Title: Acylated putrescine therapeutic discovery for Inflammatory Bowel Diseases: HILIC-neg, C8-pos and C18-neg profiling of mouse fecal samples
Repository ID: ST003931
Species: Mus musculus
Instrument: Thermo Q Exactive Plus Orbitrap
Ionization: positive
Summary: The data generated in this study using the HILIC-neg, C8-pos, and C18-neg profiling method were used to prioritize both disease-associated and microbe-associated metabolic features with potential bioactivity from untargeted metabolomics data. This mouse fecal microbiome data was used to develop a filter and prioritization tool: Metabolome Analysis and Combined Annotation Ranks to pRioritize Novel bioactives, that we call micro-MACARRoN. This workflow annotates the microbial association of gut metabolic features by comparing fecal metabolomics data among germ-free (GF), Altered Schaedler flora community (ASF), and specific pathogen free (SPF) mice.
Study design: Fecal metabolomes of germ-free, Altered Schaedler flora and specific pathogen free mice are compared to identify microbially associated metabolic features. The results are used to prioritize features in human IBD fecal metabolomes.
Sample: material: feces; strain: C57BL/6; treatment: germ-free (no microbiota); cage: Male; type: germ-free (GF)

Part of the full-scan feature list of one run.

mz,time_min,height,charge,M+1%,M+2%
236.071,0.52,6.2e6,-,-,-
268.176,0.57,3.6e6,1,13,1
348.126,0.57,2.3e6,1,13,3
265.111,0.57,1.8e6,1,12,-
266.159,0.58,3.0e6,1,12,-
246.094,0.58,1.8e6,1,9,-
455.115,0.58,5.8e6,1,17,6
543.131,0.58,2.2e6,1,17,8
330.115,0.58,1.9e6,1,13,2
439.141,0.59,2.5e7,1,17,4
527.157,0.59,2.4e7,1,21,5
689.210,0.59,3.3e6,1,29,7
684.255,0.59,2.8e6,1,27,8
522.202,0.59,1.6e7,1,21,5
277.089,0.59,7.4e6,1,9,-
365.105,0.59,6.9e6,1,13,2
312.104,0.59,2.9e6,1,10,-
293.063,0.59,2.3e6,1,10,8
434.186,0.59,2.0e6,1,16,-
343.123,0.59,1.4e6,1,13,-
360.149,0.60,3.9e6,1,14,-
325.112,0.60,2.6e6,1,15,-
250.079,0.60,1.6e6,1,12,-
327.116,0.60,1.5e6,1,14,-
347.094,0.61,1.8e6,1,14,-
227.139,0.61,2.9e6,1,6,-
258.108,0.61,1.8e6,1,11,5
267.133,0.61,1.7e6,1,17,-
254.161,0.62,4.4e6,1,11,-
311.121,0.62,3.2e6,1,12,-
308.196,0.63,2.6e6,1,16,-
241.154,0.63,4.3e6,1,14,-
229.154,0.64,1.6e7,1,12,1
270.094,0.66,4.1e6,1,11,-
227.102,0.68,1.5e6,-,-,-
270.192,0.69,1.3e6,-,-,-
438.238,0.69,1.5e7,1,28,5
611.266,0.69,2.9e6,1,35,-
468.249,0.69,2.0e6,1,26,-
391.157,0.69,1.6e6,1,18,-
311.160,0.69,1.5e6,1,16,-
278.232,0.69,1.5e6,1,16,-
449.200,0.69,1.3e6,1,29,-
229.118,0.69,1.3e6,-,-,-
493.281,0.70,3.0e7,1,31,6
441.202,0.70,2.6e7,1,26,4
613.282,0.70,1.8e7,1,31,8
411.191,0.70,5.4e6,1,23,-
430.210,0.70,3.3e6,1,25,-
505.279,0.70,2.5e6,1,22,-
372.168,0.70,2.1e6,1,26,18
407.228,0.70,1.9e6,1,20,-
488.252,0.70,1.5e6,1,20,-
246.206,0.70,1.3e6,1,16,-
533.325,0.70,7.2e6,1,30,4
480.278,0.70,2.6e6,1,37,-
639.323,0.70,2.5e6,1,34,-
498.288,0.70,2.1e6,1,30,-
290.159,0.70,1.9e6,1,18,-
516.299,0.70,1.7e6,1,35,-
502.285,0.70,1.7e6,1,24,-
541.265,0.71,1.8e6,1,30,10
243.134,0.71,1.5e6,-,-,-
340.186,0.71,1.4e6,-,-,-
463.183,0.72,7.2e6,1,27,-
433.173,0.75,1.8e6,1,25,-
277.089,0.75,2.0e6,1,11,-
527.158,0.76,9.3e6,1,21,-
439.142,0.76,6.4e6,1,17,-
365.105,0.76,3.5e6,1,13,-
493.280,2.27,2.7e6,-,-,-
438.238,2.55,8.1e6,1,27,4
460.220,2.55,6.2e6,1,27,4
236.071,2.75,8.4e6,1,11,5
430.210,2.84,1.6e6,-,-,-
403.162,3.00,1.4e6,1,24,4
433.173,3.02,1.2e7,1,26,4
411.191,3.02,6.8e6,1,24,4
873.367,3.04,1.8e6,1,52,16
463.183,3.04,3.4e7,1,26,4
441.201,3.04,2.7e7,1,27,4
903.377,3.04,3.6e6,1,55,16
499.254,3.04,1.7e6,-,-,-
541.265,3.12,2.6e6,1,30,6
505.279,3.12,2.5e6,1,23,4
488.252,3.13,1.4e6,1,25,-
334.185,3.17,1.6e6,1,17,3
568.241,3.20,3.5e6,1,33,7
636.267,3.20,1.3e6,1,41,9
340.233,3.22,1.3e6,1,17,-
323.206,3.24,2.4e6,1,17,-
560.327,3.24,1.3e6,1,28,6
611.266,3.27,4.6e6,1,31,6
563.320,3.33,1.8e6,1,25,4
563.247,3.42,2.8e6,1,33,4
541.265,3.43,5.4e6,1,29,-
613.281,3.44,5.7e7,1,31,9
618.236,3.44,2.6e6,1,31,9
603.302,3.44,1.9e6,1,37,8
630.307,3.44,1.5e6,2,61,-
462.266,3.44,1.5e6,1,32,-
398.274,3.44,1.1e7,1,20,3
381.247,3.45,2.6e6,1,21,4
489.306,3.46,6.0e6,1,29,5
511.255,3.46,2.6e6,1,29,-
511.288,3.47,1.9e6,1,27,-
585.291,3.48,2.6e6,1,31,8
412.235,3.48,1.5e6,1,20,-
480.277,3.48,9.3e6,1,28,3
498.288,3.48,5.6e6,1,30,4
533.325,3.49,2.7e7,1,30,4
516.298,3.49,6.2e6,1,31,4
538.280,3.49,2.5e6,1,36,7
442.300,3.49,1.4e6,1,26,5
555.280,3.49,1.4e6,1,32,-
226.180,3.50,1.3e7,1,13,-
244.190,3.50,4.2e6,1,16,-
266.172,3.50,4.9e6,1,15,-
486.327,3.51,1.5e6,1,27,6
400.269,3.52,2.3e6,1,24,-
402.285,3.58,2.5e6,1,22,4
545.332,3.58,1.6e6,1,36,6
456.316,3.61,2.0e7,1,23,4
226.180,3.62,1.9e7,1,14,1
266.172,3.62,7.7e6,1,14,1
244.190,3.62,6.2e6,1,15,-
500.342,3.62,1.9e6,1,25,4
597.287,3.62,1.9e6,1,35,10
228.195,3.64,2.6e7,1,14,1
282.204,3.64,1.5e7,1,15,1
695.377,3.64,2.8e6,1,35,9
544.369,3.64,1.6e6,1,30,5
378.212,3.65,1.5e6,1,18,-
250.177,3.65,3.2e6,1,13,-
276.195,3.66,5.6e6,1,20,2
316.188,3.67,2.4e6,-,-,-
466.316,3.68,1.8e6,1,31,6
327.008,3.69,7.6e6,1,10,93
331.002,3.69,2.4e6,1,12,10
298.198,3.69,1.4e6,1,15,-
377.279,3.72,1.4e6,1,22,-
514.358,3.73,2.1e7,1,27,5
361.284,3.73,6.8e6,1,24,3
395.290,3.73,2.4e6,1,23,-
417.272,3.73,1.5e6,1,27,-
401.277,3.73,3.1e6,1,24,3
280.188,3.73,1.8e6,1,16,-
428.300,3.74,2.3e6,1,25,-
558.384,3.74,1.7e6,1,35,6
379.295,3.74,1.4e7,1,23,2
394.225,3.76,3.8e6,1,21,4
223.063,3.76,1.3e6,-,-,-
488.275,3.76,4.4e6,1,29,5
538.280,3.76,1.8e6,-,-,-
533.325,3.77,2.0e7,1,31,4
383.326,3.77,3.7e6,1,24,3
516.298,3.77,3.5e6,1,28,4
498.288,3.77,3.1e6,1,28,5
480.277,3.77,2.3e6,1,33,-
560.262,3.77,1.4e6,1,34,-
258.206,3.81,4.9e6,1,15,-
401.277,3.81,3.2e6,1,23,-
280.188,3.81,1.8e6,1,15,-
274.274,3.82,7.5e6,1,18,2
430.316,3.82,3.1e6,1,26,5
572.400,3.83,1.6e7,1,32,6
230.247,3.84,3.0e6,1,17,-
567.317,3.84,2.7e6,1,37,-
616.426,3.84,1.3e6,1,36,7
221.117,3.85,3.0e6,1,15,-
381.311,3.85,2.6e6,1,27,2
277.179,3.85,2.1e6,1,19,-
494.347,3.86,2.0e6,1,28,8
288.289,3.87,4.2e7,1,19,2
228.195,3.87,1.8e7,1,15,1
296.219,3.87,9.3e6,1,17,2
242.211,3.87,3.6e6,1,14,-
385.342,3.88,1.7e6,1,22,-
239.161,3.88,1.7e6,1,14,-
256.227,3.89,1.4e6,1,16,-
579.317,3.90,2.2e6,1,37,7
300.289,3.90,1.8e6,1,21,-
297.242,3.90,1.6e6,1,20,-
390.248,3.91,3.7e6,1,19,3
244.263,3.91,2.8e6,1,17,-
294.206,3.91,1.4e6,1,19,-
368.279,3.92,5.3e6,1,23,3
630.442,3.92,1.0e7,1,33,7
456.331,3.93,8.1e6,1,27,4
304.284,3.93,7.3e6,1,18,2
430.888,3.93,2.4e6,1,11,82
428.891,3.94,1.3e6,1,10,-
304.299,3.94,2.1e6,1,22,-
382.295,3.95,4.2e6,1,22,3
343.295,3.95,3.1e6,1,20,3
442.352,3.97,3.9e6,1,28,5
249.182,3.98,2.1e6,1,16,-
235.169,4.00,1.4e6,-,-,-
688.483,4.01,6.6e6,1,37,10
299.161,4.02,3.2e6,1,19,-
277.179,4.02,2.1e6,1,18,-
302.305,4.03,2.0e7,1,20,2
404.264,4.04,7.9e6,1,22,4
370.295,4.04,2.8e6,1,23,3
351.252,4.05,2.7e6,1,23,-
391.245,4.05,2.3e6,1,24,-
284.221,4.05,2.1e6,1,20,-
279.159,4.07,1.5e7,1,18,2
258.279,4.07,5.1e6,1,17,1
453.368,4.07,1.5e6,1,29,5
259.190,4.08,1.6e6,1,15,-
249.184,4.08,1.6e6,1,17,-
301.140,4.09,3.4e6,-,-,-
316.320,4.10,1.4e7,1,21,2
746.525,4.10,3.2e6,1,40,11
353.268,4.10,2.1e6,1,24,-
393.260,4.11,3.7e6,1,22,3
310.201,4.11,1.3e6,1,21,-
396.310,4.12,2.8e6,1,25,3
328.320,4.13,4.3e6,1,21,3
267.171,4.16,2.5e6,1,15,-
372.310,4.17,1.8e6,1,21,3
332.331,4.18,1.8e6,1,25,-
399.250,4.20,4.0e6,1,20,3
332.315,4.20,2.7e6,1,22,2
285.205,4.20,1.5e6,-,-,-
411.300,4.21,2.0e6,2,49,-
295.226,4.22,5.0e6,1,20,2
277.216,4.22,2.6e6,1,19,-
318.300,4.23,5.5e6,1,19,2
340.281,4.23,1.9e6,1,24,-
297.203,4.23,7.3e6,1,17,2
257.211,4.23,1.9e6,1,17,-
275.221,4.23,1.4e6,1,16,-
354.336,4.24,2.1e6,-,-,-
300.289,4.27,2.6e6,1,19,2
322.271,4.27,1.8e6,1,21,-
282.279,4.27,1.4e6,1,22,-
330.209,4.27,2.9e6,1,17,5
355.284,4.31,1.5e6,1,22,3
279.231,4.32,5.6e6,1,20,2
330.336,4.34,5.3e7,1,22,2
395.276,4.34,4.7e6,1,24,-
304.248,4.34,2.1e6,1,18,-
440.321,4.34,1.7e6,1,14,-
255.231,4.34,1.3e6,1,18,-
302.305,4.39,1.9e6,1,21,-
324.287,4.39,1.4e6,1,21,-
286.310,4.41,7.0e6,1,19,2
424.342,4.44,4.0e6,1,26,4
297.242,4.46,1.6e6,1,20,-
356.352,4.48,9.5e6,1,25,3
281.247,4.48,3.2e6,1,19,2
299.258,4.48,1.3e6,1,21,-
634.452,4.51,1.3e6,1,38,11
546.400,4.52,6.9e6,1,31,-
590.426,4.52,3.0e6,1,36,8
326.269,4.52,2.2e6,1,20,-
370.295,4.53,9.7e6,1,24,3
414.321,4.53,1.4e7,1,24,4
502.373,4.53,1.2e7,1,32,6
228.232,4.53,1.4e6,1,17,-
458.347,4.54,1.6e7,1,28,5
344.225,4.54,2.1e6,1,20,5
397.294,4.54,1.9e6,1,24,4
394.329,4.54,1.4e6,1,21,5
400.342,4.57,2.3e6,1,26,3
236.071,4.58,9.1e6,-,-,-
375.250,4.67,3.5e7,1,24,3
335.257,4.67,2.6e6,1,23,3
353.268,4.68,2.5e7,1,23,3
261.221,4.68,2.7e6,1,23,-
325.234,4.68,6.0e7,1,18,2
303.252,4.68,4.7e7,1,19,2
285.242,4.68,3.3e7,1,18,2
627.480,4.68,1.1e7,1,39,9
320.279,4.68,8.6e6,1,18,2
538.316,4.68,2.2e6,1,35,5
334.294,4.68,2.1e6,1,21,-
384.310,4.68,1.9e6,1,27,-
635.465,4.68,1.3e6,1,40,10
346.275,4.69,1.6e6,1,19,-
360.291,4.69,1.5e6,1,18,-
520.339,4.70,3.9e7,1,28,6
542.321,4.71,2.6e6,-,-,-
478.292,4.71,1.8e6,1,26,-
341.208,4.71,1.8e6,-,-,-
424.363,4.72,2.5e6,1,25,3
468.389,4.72,2.1e6,1,27,-
380.336,4.72,1.4e6,1,22,-
543.342,4.75,6.6e6,1,37,8
502.316,4.76,5.6e7,1,32,6
485.289,4.76,2.7e7,1,32,7
516.331,4.76,7.2e6,1,32,6
507.271,4.76,6.0e6,1,32,7
528.312,4.76,1.9e6,1,38,6
337.200,4.76,1.5e6,1,23,-
329.268,4.77,5.6e6,1,20,3
311.257,4.77,2.0e6,-,-,-
351.250,4.78,1.0e7,1,22,3
358.367,4.80,9.2e6,1,23,3
236.071,4.83,8.0e6,1,11,5
352.320,4.87,3.6e6,1,23,3
374.302,4.87,1.6e6,1,25,-
496.339,4.87,9.7e7,1,27,5
518.321,4.87,1.2e7,1,27,4
324.289,4.88,5.4e6,1,22,2
346.271,4.88,2.6e6,1,23,3
454.292,4.90,2.3e6,1,23,5
339.250,4.92,1.5e6,1,20,-
317.268,4.96,3.9e6,1,22,-
739.528,4.96,1.1e7,1,45,11
420.331,4.96,4.1e6,1,23,-
412.322,4.96,3.5e6,1,24,-
775.599,4.96,2.3e6,-,-,-
377.265,4.96,1.9e8,1,23,-
386.326,4.96,1.2e7,1,24,-
733.576,4.96,4.8e6,-,-,-
393.239,4.96,4.1e6,-,-,-
299.257,4.96,2.4e6,1,18,-
732.545,4.96,1.5e6,1,26,-
398.306,4.97,6.8e6,1,24,-
281.247,4.97,3.6e6,1,18,-
336.325,4.97,3.2e6,1,27,-
355.284,4.97,3.5e8,1,23,3
372.310,4.97,1.4e8,1,23,3
263.236,4.97,1.2e8,1,19,2
337.273,4.97,1.1e8,1,23,3
245.226,4.97,3.4e7,1,18,2
397.310,4.97,1.8e6,-,-,-
265.252,4.97,1.7e6,-,-,-
748.588,4.97,1.6e6,-,-,-
734.573,4.98,2.1e7,1,43,12
439.236,4.98,1.8e6,-,-,-
731.542,4.98,3.9e6,-,-,-
738.531,4.99,2.9e6,-,-,-
394.352,4.99,1.4e6,-,-,-
622.444,4.99,1.4e6,1,39,-
438.378,5.00,1.5e6,-,-,-
401.266,5.00,1.3e6,-,-,-
522.355,5.04,3.1e7,1,28,5
544.336,5.05,2.0e6,1,33,-
296.258,5.07,5.7e6,1,19,2
256.263,5.08,4.2e7,1,17,1
278.245,5.09,4.7e6,1,18,-
236.071,5.10,5.7e6,1,11,5
566.348,5.15,3.6e6,1,32,-
532.336,5.15,4.1e6,1,27,5
510.355,5.16,5.1e7,1,28,5
480.344,5.19,7.1e6,1,22,-
362.325,5.19,8.6e6,1,28,-
374.306,5.19,7.7e6,1,23,-
388.322,5.19,4.0e6,-,-,-
727.598,5.19,2.2e6,1,50,11
709.538,5.19,1.3e6,1,39,-
373.310,5.20,2.1e6,-,-,-
415.236,5.21,2.4e6,-,-,-
685.576,5.21,9.0e6,-,-,-
686.573,5.22,3.8e7,1,42,12
438.297,5.22,5.2e6,1,32,-
745.512,5.23,5.1e6,1,48,10
272.266,5.23,2.1e6,-,-,-
353.265,5.23,3.1e8,1,21,3
683.542,5.23,1.4e8,1,40,10
691.528,5.23,2.8e7,1,53,14
690.531,5.23,6.7e6,-,-,-
369.239,5.23,5.8e6,-,-,-
713.509,5.23,5.1e6,-,-,-
654.331,5.23,3.1e6,1,33,-
712.512,5.23,2.0e6,-,-,-
257.247,5.24,3.4e7,1,19,-
762.503,5.24,1.6e6,-,-,-
331.284,5.25,2.3e9,1,21,2
313.273,5.25,1.2e9,1,20,2
348.310,5.25,7.1e8,1,20,3
239.236,5.25,8.6e7,1,16,1
221.226,5.25,1.1e7,1,20,-
271.262,5.25,9.2e6,-,-,-
680.533,5.25,6.0e6,2,86,-
526.313,5.25,3.7e6,-,-,-
759.528,5.25,1.4e6,-,-,-
515.395,5.25,9.0e6,2,72,-
681.537,5.25,2.9e6,2,52,-
332.266,5.26,3.4e6,-,-,-
370.243,5.26,1.6e6,-,-,-
714.513,5.28,2.6e6,-,-,-
429.372,5.28,2.1e6,-,-,-
605.403,5.28,1.3e6,-,-,-
669.547,5.28,1.3e6,-,-,-
313.288,5.28,3.2e6,-,-,-
651.534,5.28,1.5e6,-,-,-
640.441,5.29,2.3e6,1,39,-
712.588,5.32,1.3e7,1,43,10
711.592,5.32,3.0e6,-,-,-
374.326,5.33,3.2e7,1,23,-
709.558,5.33,1.7e7,1,47,11
283.263,5.33,2.5e6,1,21,-
357.299,5.34,1.8e8,1,24,3
339.289,5.34,5.9e7,1,24,3
265.252,5.34,2.5e7,1,20,3
